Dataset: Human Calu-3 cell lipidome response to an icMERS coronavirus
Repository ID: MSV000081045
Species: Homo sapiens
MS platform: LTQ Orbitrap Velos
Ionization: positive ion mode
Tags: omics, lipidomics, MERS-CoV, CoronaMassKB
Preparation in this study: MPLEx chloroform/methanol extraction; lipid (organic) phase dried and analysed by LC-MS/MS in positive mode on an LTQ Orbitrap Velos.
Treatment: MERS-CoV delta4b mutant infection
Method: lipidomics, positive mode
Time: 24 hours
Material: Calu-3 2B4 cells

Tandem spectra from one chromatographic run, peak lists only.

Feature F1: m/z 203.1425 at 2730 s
83.0197|13 / 115.8390|23 / 119.0146|9 / 123.0399|15 / 128.8446|10 / 133.1270|19 / 143.1256|39 / 145.1289|9 / 147.1416|28 / 149.9518|22 / 157.0089|9 / 159.1723|12 / 161.1075|98 / 167.2006|12 / 175.0635|69 / 185.2076|100 / 186.2049|17 / 187.9902|38

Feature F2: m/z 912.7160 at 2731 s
286.9857|64 / 476.1594|11 / 493.4772|10 / 568.5144|12 / 617.5898|12 / 632.2594|100 / 652.4349|12 / 693.5073|18 / 792.6265|34 / 793.5156|35 / 825.6837|22 / 827.7216|12 / 828.7921|10 / 839.3452|13 / 854.5179|11 / 894.7040|16 / 895.7120|12 / 899.2905|11

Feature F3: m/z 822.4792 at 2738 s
184.1054|15 / 459.4373|12 / 460.4475|16 / 483.3774|14 / 484.4867|9 / 518.4621|10 / 560.3303|9 / 604.4627|100 / 623.6919|35 / 650.7273|8 / 701.6332|10 / 724.6746|9 / 746.6542|8 / 751.4344|10 / 763.8056|23 / 766.6320|23 / 804.5715|52 / 805.6379|13

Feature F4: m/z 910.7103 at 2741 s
283.1001|12 / 284.0529|16 / 369.3606|11 / 474.3016|60 / 577.6068|10 / 628.3272|21 / 648.6814|48 / 649.6636|35 / 650.6222|100 / 651.5659|13 / 691.3918|42 / 692.3535|64 / 693.4574|10 / 791.6815|55 / 850.7061|11 / 851.5444|13 / 867.6760|20 / 892.7889|8

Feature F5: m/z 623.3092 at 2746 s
249.0626|3 / 267.2000|59 / 321.9746|39 / 563.4629|3 / 567.3635|12 / 604.5724|11 / 605.6545|30 / 606.3071|100 / 615.1213|3

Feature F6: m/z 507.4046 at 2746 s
118.9134|47 / 123.1175|69 / 142.1860|51 / 163.9152|46 / 208.1417|48 / 216.7841|48 / 224.9994|43 / 289.0230|50 / 489.4674|100

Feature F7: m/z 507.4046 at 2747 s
241.0473|8 / 391.4721|5 / 409.4474|4 / 431.3811|3 / 432.4243|6 / 433.4449|4 / 435.3853|5 / 447.3494|12 / 449.3840|4 / 450.2138|14 / 451.3530|3 / 461.3035|9 / 463.4398|3 / 471.5148|4 / 477.4311|8 / 489.4261|100 / 490.5426|20 / 491.3313|4

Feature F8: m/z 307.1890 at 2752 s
85.0955|18 / 99.0646|9 / 141.0322|23 / 148.9294|100 / 166.9415|29 / 289.1063|22

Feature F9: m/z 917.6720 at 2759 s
469.3395|59 / 470.3417|100 / 471.3374|60

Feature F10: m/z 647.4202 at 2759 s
479.2340|10 / 535.2965|70 / 591.3586|100 / 647.4214|66

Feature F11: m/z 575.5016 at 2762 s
175.0555|2 / 219.1502|2 / 237.2153|12 / 238.1573|6 / 263.1498|3 / 265.1786|13 / 313.2356|75 / 314.3126|4 / 319.2966|6 / 321.3288|4 / 339.2505|7 / 341.3360|2 / 501.5754|5 / 557.5480|13 / 558.6273|9 / 559.3865|3 / 575.5073|100

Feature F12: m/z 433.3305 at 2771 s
85.0576|23 / 99.0223|16 / 127.0443|45 / 141.0715|52 / 148.9753|52 / 275.1249|100 / 287.2725|3 / 289.1876|81 / 293.1465|19 / 307.3148|15 / 321.0036|21 / 322.8706|17 / 375.4123|3 / 415.3883|30 / 416.4403|9

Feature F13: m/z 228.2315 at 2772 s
88.0411|26 / 102.0752|11 / 116.0366|12 / 126.1112|9 / 128.1245|38 / 133.1628|9 / 138.1212|12 / 149.9561|7 / 156.0376|9 / 167.0149|13 / 175.2061|9 / 182.1589|7 / 186.0992|11 / 192.2350|10 / 193.2387|33 / 200.1119|6 / 210.2287|100 / 211.2124|90

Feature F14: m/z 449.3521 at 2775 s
85.0630|25 / 86.0073|12 / 99.0182|23 / 100.0170|11 / 141.0124|76 / 142.0469|62 / 143.1277|16 / 148.9559|4 / 149.9196|3 / 289.1096|40 / 290.1306|91 / 291.0929|100 / 307.1876|5 / 308.1255|17 / 309.1624|20 / 431.5049|6

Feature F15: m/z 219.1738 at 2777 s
107.0724|6 / 109.0609|14 / 123.1570|14 / 133.1378|6 / 135.0465|10 / 145.1282|9 / 149.1469|21 / 159.0536|11 / 161.1567|9 / 163.1558|20 / 173.0324|6 / 175.0920|8 / 177.1884|11 / 178.0308|9 / 191.1766|12 / 201.1102|100 / 202.1874|13 / 203.2157|42

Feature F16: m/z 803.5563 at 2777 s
184.0730|100 / 185.0763|9 / 190.9379|3 / 198.0707|3 / 219.1738|55 / 220.1773|44 / 221.1808|9 / 259.0237|3 / 275.2861|3 / 578.7476|3 / 642.4226|4 / 656.4849|3 / 663.2966|3 / 735.0189|3 / 796.9484|3 / 803.5525|6

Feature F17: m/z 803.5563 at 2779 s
184.0052|7 / 203.1498|9 / 204.1945|4 / 219.0968|100 / 220.0868|91 / 221.0977|23 / 618.4883|4 / 700.5018|7 / 717.4662|10 / 729.5053|6 / 730.5334|13 / 745.7730|4 / 785.3844|22 / 786.5302|66

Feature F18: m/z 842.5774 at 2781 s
184.0312|23 / 236.0363|18 / 463.4584|28 / 487.4572|29 / 518.3400|28 / 617.6575|16 / 643.7764|17 / 657.6765|55 / 741.5534|100 / 742.6288|22 / 757.5559|20 / 768.6341|52 / 783.6366|49 / 786.6780|30 / 824.1050|19 / 824.8362|25 / 825.6633|36 / 828.1965|18

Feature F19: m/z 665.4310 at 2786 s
105.9349|4 / 146.9817|11 / 151.0424|4 / 171.1031|4 / 416.7475|4 / 429.8476|4 / 464.2625|4 / 479.2319|12 / 495.2647|6 / 497.2418|33 / 535.2972|45 / 541.4763|64 / 551.3248|5 / 553.3019|18 / 591.3583|73 / 609.3566|6 / 647.4214|100 / 665.4214|7

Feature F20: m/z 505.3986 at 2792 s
105.0209|4 / 151.0654|5 / 197.1669|4 / 239.2109|8 / 253.1915|14 / 259.1642|12 / 282.2774|12 / 283.3050|9 / 350.3202|10 / 389.2133|6 / 432.8576|6 / 443.2820|6 / 447.2900|17 / 462.2216|14 / 478.5022|21 / 487.5866|100 / 488.5385|49 / 497.1652|32

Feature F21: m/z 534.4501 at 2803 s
262.2452|6 / 278.2821|10 / 280.2965|10 / 366.3761|7 / 447.3719|11 / 452.4981|5 / 472.3270|5 / 474.4499|11 / 477.1587|5 / 479.3232|17 / 489.2596|9 / 498.4928|5 / 499.4762|5 / 506.6983|7 / 516.5254|100 / 517.4940|41 / 518.4261|5 / 525.3786|10

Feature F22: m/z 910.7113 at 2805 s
95.9302|4 / 102.9413|4 / 122.8981|5 / 124.9675|4 / 184.0716|5 / 267.2090|4 / 283.0185|100 / 284.0200|14 / 628.5350|17 / 706.5328|4 / 711.2484|6 / 714.4600|5 / 715.8792|5 / 750.3813|5 / 838.0169|5 / 845.7197|5

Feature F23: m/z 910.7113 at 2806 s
282.9988|39 / 284.0575|9 / 343.2128|7 / 613.3316|8 / 625.3704|7 / 627.6763|9 / 628.6423|25 / 648.5175|6 / 649.6954|31 / 650.6302|100 / 651.5751|31 / 668.1891|12 / 711.8026|9 / 823.5666|9 / 825.6569|11 / 826.5958|7 / 892.7050|9 / 893.8874|6

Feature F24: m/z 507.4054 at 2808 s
233.2914|4 / 242.9884|4 / 253.2350|6 / 419.3962|5 / 433.4721|8 / 447.4503|3 / 448.4671|9 / 449.3238|4 / 450.3069|5 / 451.3032|4 / 459.4360|4 / 462.4749|32 / 471.4376|4 / 475.5460|4 / 488.3600|4 / 489.5065|100 / 490.4367|31 / 498.5138|3

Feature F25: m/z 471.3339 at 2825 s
96.0841|1 / 97.1277|1 / 151.1004|1 / 172.0091|1 / 217.1662|1 / 277.7073|1 / 280.8885|1 / 329.1712|9 / 330.1753|19 / 331.1761|5 / 347.3067|1 / 442.2654|1 / 471.3332|100

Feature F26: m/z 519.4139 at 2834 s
123.0809|4 / 264.2289|4 / 265.1929|9 / 349.3397|4 / 363.3226|5 / 365.4176|6 / 432.3795|5 / 434.1647|5 / 445.3558|6 / 459.4700|12 / 461.3322|7 / 463.2463|44 / 473.5238|3 / 474.6558|8 / 489.4145|5 / 501.4370|100 / 502.6773|14 / 511.3341|4

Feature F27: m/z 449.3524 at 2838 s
95.9687|4 / 105.1445|4 / 105.9726|4 / 109.1019|4 / 123.1174|8 / 148.0577|4 / 149.0229|75 / 150.0264|58 / 151.0275|22 / 185.9379|4 / 201.0176|4 / 267.1059|3 / 327.1479|4 / 348.8178|4 / 449.3576|100

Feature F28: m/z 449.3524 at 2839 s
85.0291|26 / 86.0659|12 / 98.9973|20 / 100.0752|9 / 141.0256|64 / 142.0403|55 / 143.0499|13 / 148.8926|9 / 149.9040|5 / 287.8848|4 / 289.1274|38 / 290.1681|100 / 291.1857|99 / 307.1357|4 / 308.1681|15 / 309.2487|23 / 431.4144|13

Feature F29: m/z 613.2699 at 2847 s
239.1218|36 / 327.2824|27 / 339.9199|21 / 594.9301|6 / 596.1587|100

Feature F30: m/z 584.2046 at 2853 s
237.0791|100 / 238.0797|29 / 239.0756|53 / 311.0978|6 / 313.0951|6

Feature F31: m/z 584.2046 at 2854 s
237.0635|16 / 238.0095|6 / 239.0445|12 / 373.1369|4 / 533.4261|3 / 535.1618|100 / 566.6039|6

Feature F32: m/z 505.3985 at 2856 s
111.1214|12 / 249.0534|12 / 262.2885|4 / 267.3136|4 / 282.9997|9 / 287.1471|6 / 301.2273|9 / 309.3269|6 / 394.4033|8 / 441.4267|5 / 447.2925|12 / 459.5613|16 / 460.5639|14 / 469.1201|6 / 487.5554|100 / 488.4715|40 / 489.2661|4 / 497.2788|22

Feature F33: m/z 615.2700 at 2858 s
239.2386|22 / 240.2625|5 / 241.2474|6 / 327.2545|18 / 328.3591|22 / 329.2708|6 / 340.0480|6 / 342.0821|13 / 598.1002|100 / 598.7643|3

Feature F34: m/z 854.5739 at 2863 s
183.9298|24 / 287.0264|33 / 437.3475|17 / 535.4982|11 / 541.5106|11 / 577.6177|14 / 648.4595|15 / 655.7366|50 / 669.7170|16 / 685.7142|11 / 767.5610|100 / 768.6611|13 / 769.6195|28 / 795.8735|36 / 796.6570|21 / 819.8888|14 / 836.8659|23 / 837.6798|47

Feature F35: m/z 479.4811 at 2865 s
109.0750|39 / 111.0625|38 / 123.0676|27 / 125.0246|32 / 137.0321|28 / 139.1398|32 / 151.1036|64 / 165.0249|36 / 179.1387|22 / 191.2025|17 / 193.0568|49 / 389.3659|87 / 407.3798|84 / 425.3855|45 / 434.4425|18 / 443.4041|35 / 461.4475|100 / 462.4584|31

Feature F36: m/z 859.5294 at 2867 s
282.9441|100 / 469.4087|3 / 577.5631|38 / 599.5346|31 / 603.4001|3 / 617.5593|6

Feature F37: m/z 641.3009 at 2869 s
195.0966|7 / 267.3243|13 / 342.2967|9 / 377.2845|9 / 382.4183|7 / 469.4656|14 / 517.5851|22 / 581.4232|22 / 583.5848|13 / 585.4384|100 / 586.4473|8 / 588.5820|7 / 595.6227|9 / 596.5195|16 / 623.5956|73 / 624.6008|50 / 632.6844|10 / 633.6249|7

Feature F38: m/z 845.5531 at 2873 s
461.2366|4 / 487.2834|3 / 505.2132|38 / 559.3969|3 / 585.5371|100 / 660.5430|6 / 827.6169|24

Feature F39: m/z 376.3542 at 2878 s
151.1936|1 / 223.1017|2 / 282.9183|2 / 293.1863|3 / 302.1853|4 / 316.1060|2 / 316.7428|2 / 317.1088|2 / 358.3434|2 / 376.3541|100

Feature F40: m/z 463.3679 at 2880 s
85.0526|50 / 99.1290|52 / 100.0520|32 / 141.0599|95 / 156.1570|42 / 193.0654|51 / 289.2304|52 / 290.1880|71 / 291.2204|83 / 304.2118|65 / 305.2582|88 / 308.3234|57 / 309.2228|61 / 322.3609|27 / 323.2771|55 / 351.2098|63 / 445.4816|100 / 446.4290|36

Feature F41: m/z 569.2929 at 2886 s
401.1061|18 / 457.1684|100 / 513.2307|14

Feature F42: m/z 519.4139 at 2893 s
195.1668|3 / 270.1734|3 / 281.2227|5 / 337.3914|5 / 367.4255|4 / 393.3983|6 / 407.4280|8 / 435.1647|3 / 459.3046|5 / 461.4181|12 / 463.4143|4 / 471.4911|3 / 473.5320|10 / 483.4936|3 / 484.4310|4 / 501.5404|100 / 502.5306|16 / 511.0011|3

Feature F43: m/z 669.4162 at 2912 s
295.3162|25 / 337.1754|17 / 340.1584|14 / 475.3499|17 / 497.5027|14 / 504.3979|15 / 545.7295|34 / 577.8156|24 / 593.5800|27 / 607.4854|20 / 609.5869|22 / 611.4794|100 / 613.5214|29 / 624.5611|29 / 625.5981|20 / 634.8551|26 / 651.6180|52 / 652.5313|40

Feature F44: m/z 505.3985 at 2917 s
210.1450|4 / 222.9860|4 / 281.2034|4 / 283.1388|11 / 407.4229|5 / 417.2926|11 / 429.4738|6 / 431.3822|6 / 445.4628|8 / 447.5289|14 / 448.4544|6 / 449.4504|12 / 459.5374|4 / 469.4995|4 / 487.4745|100 / 488.4899|29 / 489.5875|3 / 496.9829|14

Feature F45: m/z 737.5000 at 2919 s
184.0556|100 / 292.2238|15 / 312.3214|17 / 379.3737|12 / 425.5031|12 / 453.0052|14 / 552.5331|40 / 596.5488|43 / 599.4027|17 / 639.7540|80 / 663.6936|20 / 667.1752|16 / 677.5300|55 / 678.6711|20 / 679.6647|29 / 691.7659|18 / 719.5064|82 / 720.4222|19

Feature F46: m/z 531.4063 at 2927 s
111.0472|8 / 167.1973|5 / 185.1292|3 / 273.2196|45 / 291.1988|26 / 345.2469|100 / 475.3530|4 / 512.7475|4 / 513.5042|50

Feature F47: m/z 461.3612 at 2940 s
83.0216|4 / 85.0597|27 / 99.0623|32 / 113.0452|7 / 141.0594|67 / 148.9565|8 / 155.0706|58 / 289.1346|100 / 303.1406|90 / 307.1852|31 / 321.2101|27

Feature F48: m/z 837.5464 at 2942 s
184.0380|6 / 481.2701|6 / 499.1600|19 / 577.7192|9 / 619.5140|6 / 651.7249|5 / 652.6199|71 / 653.2491|5 / 696.6917|24 / 750.7655|11 / 752.7247|100 / 763.4292|23 / 777.9012|6 / 778.7717|51 / 802.5005|23 / 807.2126|8 / 819.5205|36 / 820.5153|7

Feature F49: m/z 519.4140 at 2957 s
357.2660|20 / 358.3150|10 / 367.3087|6 / 401.4478|7 / 407.4829|8 / 413.6760|6 / 417.4572|6 / 419.4310|7 / 430.2849|7 / 431.1363|7 / 459.4417|17 / 461.5198|11 / 463.5410|18 / 473.3504|9 / 483.5445|9 / 501.5146|100 / 502.6019|32 / 510.2191|9

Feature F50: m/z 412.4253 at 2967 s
301.1376|25 / 377.3637|3 / 394.4192|100 / 395.3788|21

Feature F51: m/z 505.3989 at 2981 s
123.0224|4 / 237.2521|8 / 238.1411|7 / 247.2504|8 / 325.2520|5 / 331.6794|6 / 377.3866|8 / 385.4605|6 / 393.2614|6 / 445.5432|20 / 447.4909|9 / 463.5324|8 / 476.4499|6 / 487.5797|100 / 488.5478|42 / 489.6661|6 / 496.9380|31 / 497.5432|10

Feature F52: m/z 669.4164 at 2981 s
147.1953|5 / 153.0697|5 / 166.9381|6 / 202.2303|6 / 278.1771|6 / 361.0213|6 / 385.2719|6 / 443.1750|15 / 457.3972|6 / 488.5376|7 / 499.2385|100 / 539.7272|5 / 555.2983|20 / 656.4406|7

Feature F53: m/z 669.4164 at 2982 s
247.2337|5 / 443.7270|4 / 531.6732|5 / 539.4809|5 / 571.8473|4 / 581.3492|4 / 586.9863|7 / 594.9732|7 / 595.7318|4 / 606.7405|7 / 611.4348|100 / 624.1490|16 / 624.8724|4 / 633.7489|10 / 647.0076|6 / 650.4560|14 / 651.5857|71 / 652.5250|21

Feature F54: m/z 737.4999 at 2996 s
184.1355|5 / 350.3763|4 / 483.5196|8 / 552.7720|8 / 596.5601|5 / 639.5457|63 / 677.6251|4 / 679.4310|100 / 680.3932|4 / 701.7507|7 / 718.6609|8 / 719.6240|16 / 720.6096|6

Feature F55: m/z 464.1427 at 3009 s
147.0644|11 / 149.0443|27 / 151.0421|9 / 261.7139|6 / 265.7226|5 / 326.9851|6 / 341.0193|9 / 342.0188|8 / 343.0149|100 / 359.0298|10 / 360.0283|14 / 361.0251|69 / 400.3484|5 / 431.0851|27

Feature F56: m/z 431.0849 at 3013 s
320.9337|4 / 341.0209|14 / 342.0100|15 / 343.0257|100 / 344.0551|5 / 360.9989|12

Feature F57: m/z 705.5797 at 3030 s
184.0150|100 / 185.0023|30 / 185.9968|10 / 686.6344|5 / 687.6315|11

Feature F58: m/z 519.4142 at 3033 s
141.1060|4 / 229.1187|5 / 264.3265|10 / 293.2418|7 / 305.3690|5 / 331.2624|5 / 347.3993|8 / 393.1981|7 / 401.9282|12 / 405.4196|6 / 445.8409|4 / 449.7746|5 / 461.4908|28 / 463.3153|11 / 469.5203|7 / 488.7189|5 / 501.4539|100 / 511.1310|19

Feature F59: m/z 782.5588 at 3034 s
183.9793|100 / 184.9850|21 / 185.9718|10 / 262.0547|5 / 599.6144|5 / 723.5418|56 / 764.7381|4

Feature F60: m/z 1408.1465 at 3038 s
685.6307|3 / 703.6656|100 / 704.6258|98 / 705.5728|13 / 717.6090|4 / 718.6349|5 / 886.6884|62 / 887.6584|82 / 888.6422|13

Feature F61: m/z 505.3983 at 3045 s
235.2362|3 / 262.3163|6 / 280.3261|4 / 283.1515|5 / 363.2872|6 / 405.3630|7 / 431.8274|4 / 432.5023|4 / 439.4817|6 / 445.6620|8 / 447.4506|7 / 449.3801|5 / 473.5032|4 / 475.6688|7 / 487.4880|100 / 488.3986|53 / 489.0174|6 / 497.2860|17

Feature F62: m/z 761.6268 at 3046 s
184.0729|100 / 185.0766|15 / 186.0772|5 / 577.5175|22

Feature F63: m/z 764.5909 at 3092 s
184.0013|17 / 579.6335|5 / 623.6013|100 / 705.6283|4 / 706.6224|41

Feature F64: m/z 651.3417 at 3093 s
277.3372|9 / 295.2771|73 / 322.0074|32 / 632.8514|7 / 634.2684|100

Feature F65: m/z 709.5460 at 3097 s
124.9996|3 / 184.0729|100 / 185.0765|39 / 186.0774|31 / 187.0811|4

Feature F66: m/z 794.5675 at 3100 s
183.9748|100 / 653.5328|18 / 734.5594|5 / 735.5479|22 / 776.6655|5

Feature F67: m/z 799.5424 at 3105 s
433.3628|3 / 441.2847|6 / 443.3397|5 / 459.2892|100 / 461.2952|76 / 487.3135|3 / 739.5539|5 / 740.6531|4 / 781.5997|39

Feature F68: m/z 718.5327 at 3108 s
183.9904|100 / 577.5089|6 / 595.4493|4 / 675.4764|17 / 700.6068|5

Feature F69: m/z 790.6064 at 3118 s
183.9605|17 / 591.6459|4 / 603.6261|6 / 604.5984|7 / 605.5903|91 / 649.5638|15 / 692.5758|7 / 731.5389|16 / 732.6002|100 / 772.6188|6

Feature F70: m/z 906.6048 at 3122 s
341.0799|39 / 355.1371|36 / 429.1893|74 / 488.5195|21 / 550.4391|35 / 578.4603|21 / 583.7070|23 / 606.4480|44 / 647.6056|23 / 744.6122|32 / 752.6768|25 / 754.7549|43 / 821.6210|60 / 847.2686|39 / 847.9708|35 / 848.7775|32 / 888.5853|100 / 889.7061|72

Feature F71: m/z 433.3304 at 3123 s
85.1067|31 / 99.0286|15 / 127.0164|81 / 141.0139|85 / 148.9566|21 / 205.1025|3 / 275.0161|100 / 289.1424|85 / 293.2208|28 / 307.1915|25 / 318.9943|9 / 320.8964|45 / 322.9940|39 / 373.2275|3 / 375.2079|5 / 397.3987|3 / 415.3136|63 / 416.3666|16

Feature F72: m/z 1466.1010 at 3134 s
732.6078|79 / 733.6045|100 / 734.5906|42 / 746.6224|14 / 747.6426|15 / 748.6255|6 / 915.6296|4 / 916.6542|6 / 917.6626|4 / 1407.0710|4

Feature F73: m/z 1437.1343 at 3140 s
705.5897|67 / 719.6390|3 / 732.5956|100 / 746.6021|9 / 915.6080|100 / 916.7675|3

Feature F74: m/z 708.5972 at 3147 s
184.0730|100 / 185.0767|35 / 186.0773|23
